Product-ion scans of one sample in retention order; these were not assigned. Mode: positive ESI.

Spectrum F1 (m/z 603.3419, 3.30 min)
603.347:100 181.092:28 441.254:21 109.088:18 151.076:18 307.226:16 442.255:15 440.247:14 425.238:13 285.199:12 181.181:12 339.255:12 321.246:12 153.051:11 442.205:11 182.095:11 265.125:10 339.205:10 119.089:9 117.094:9 142.113:9 209.178:9 267.156:9 311.142:8 89.953:8 174.118:8 109.060:8 130.099:8

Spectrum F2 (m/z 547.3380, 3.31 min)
547.345:100 285.199:68 267.223:30 289.273:13 136.112:11 265.200:10 307.223:9 545.325:9 245.167:9 284.178:9 235.148:9 272.241:8 283.210:8 228.108:8 389.288:8 121.092:8 147.083:8 176.150:8 54.031:7 295.273:7 225.226:7 172.049:7 190.888:7 226.242:7 518.474:7 438.345:7 141.099:7 154.071:7

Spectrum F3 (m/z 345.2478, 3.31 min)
137.093:100 122.065:40 185.159:35 103.077:24 163.115:20 181.091:18 105.059:17 147.083:11 128.092:11 107.075:11 95.069:11 105.098:11 131.081:10 125.082:10 115.083:10 177.129:9 187.115:9 94.064:9 120.084:9 133.093:9 161.096:8 136.091:8 152.094:8 138.099:8 145.102:8 209.114:7 160.090:6 120.022:6

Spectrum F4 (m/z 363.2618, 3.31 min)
137.092:100 103.079:49 165.110:32 163.113:32 174.108:32 122.065:30 197.146:28 147.077:21 198.112:21 129.095:20 109.086:19 254.119:19 167.110:18 145.101:16 104.088:15 196.124:15 165.907:14 202.128:14 116.946:14 137.117:14 76.049:14 146.064:13 220.140:13 225.153:13 135.108:13 237.158:13 166.112:13 117.096:12

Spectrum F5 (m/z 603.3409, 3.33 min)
603.335:100 441.248:16 440.238:14 181.090:14 167.104:9 137.090:6 217.134:6 319.188:5 181.170:5 339.237:5 209.124:4 153.090:4 389.284:4 305.076:4 237.106:4 265.202:4 190.099:4 283.151:4 197.178:4 291.181:4 281.204:4 337.229:4 321.229:3 365.218:3 182.091:3 267.245:3 183.183:3 185.087:3

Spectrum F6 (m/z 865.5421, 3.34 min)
603.337:100 285.193:57 604.341:39 605.348:8 440.241:5 185.080:5 441.249:5 286.196:5 283.210:4 339.169:4 545.321:3 181.084:3 211.156:2 442.252:2 151.072:2 201.061:2 323.157:2 533.391:2 76.073:2 177.130:2 290.195:2 475.219:2 211.176:2

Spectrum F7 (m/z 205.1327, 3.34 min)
115.080:100 102.069:50 147.075:35 103.072:35 190.103:29 116.084:23 161.095:20 175.072:19 145.103:18 117.090:17 126.072:15 131.083:13 160.091:13 129.063:13 105.090:12 123.038:12 174.102:12 117.058:12 146.100:12 119.835:12 144.081:12 91.069:11 103.972:11 155.099:11 90.064:11 149.074:11 152.097:11 139.086:11

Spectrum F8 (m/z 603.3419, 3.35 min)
441.234:100 185.075:63 442.240:55 181.086:52 440.229:50 201.042:38 205.123:36 341.227:33 167.099:32 309.151:29 261.194:26 197.120:25 310.156:25 601.465:25 351.212:21 319.188:20 331.176:20 476.221:20 265.196:20 267.205:19 325.224:19 399.297:19 425.205:19 307.207:19 442.293:18 138.054:18 173.091:18 187.110:18

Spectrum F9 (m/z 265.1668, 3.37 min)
115.077:100 190.100:58 117.094:39 128.087:35 173.094:30 156.087:25 147.072:23 145.094:22 102.066:17 175.073:16 155.092:16 127.080:13 116.081:13 130.068:12 205.135:11 131.074:10 91.072:10 119.108:9 104.083:9 103.075:8 157.060:8 118.063:8 159.080:8 101.053:8 191.142:7 157.087:7 161.091:7 203.117:7

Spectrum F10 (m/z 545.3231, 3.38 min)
307.213:100 305.199:63 265.195:60 267.203:50 291.178:41 182.154:40 289.205:40 468.449:38 149.091:36 181.170:36 365.199:34 205.087:33 383.224:33 221.199:32 177.103:29 161.128:28 163.129:28 355.123:26 211.150:25 251.117:25 324.127:25 208.156:25 285.044:25 299.165:25 304.173:25 147.145:25 152.095:25 317.236:25

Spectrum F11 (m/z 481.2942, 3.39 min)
137.087:100 297.168:36 222.112:29 265.144:22 122.061:15 479.378:15 165.099:15 181.090:15 237.139:14 250.116:13 194.112:12 178.113:12 463.320:11 221.099:10 279.182:10 265.195:10 182.154:10 252.132:9 277.146:9 182.109:9 138.090:9 267.215:9 266.146:9 191.116:9 177.093:9 235.147:9 401.232:8 210.117:8

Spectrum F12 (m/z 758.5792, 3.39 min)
344.253:100 199.151:68 227.151:46 217.179:44 588.426:40 229.164:37 345.258:27 268.222:25 245.178:17 247.183:15 589.436:15 143.148:15 415.317:12 141.130:12 117.095:11 183.151:11 200.152:10 169.132:10 471.314:9 129.096:9 491.350:9 143.117:8 175.154:8 105.093:8 218.183:8 758.571:8 228.153:7 120.107:7

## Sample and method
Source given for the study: LapTop
Mass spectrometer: maXis
Study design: 47 runs from 96-well plate positions, measured on a maXis instrument.
Title: LapTop v2
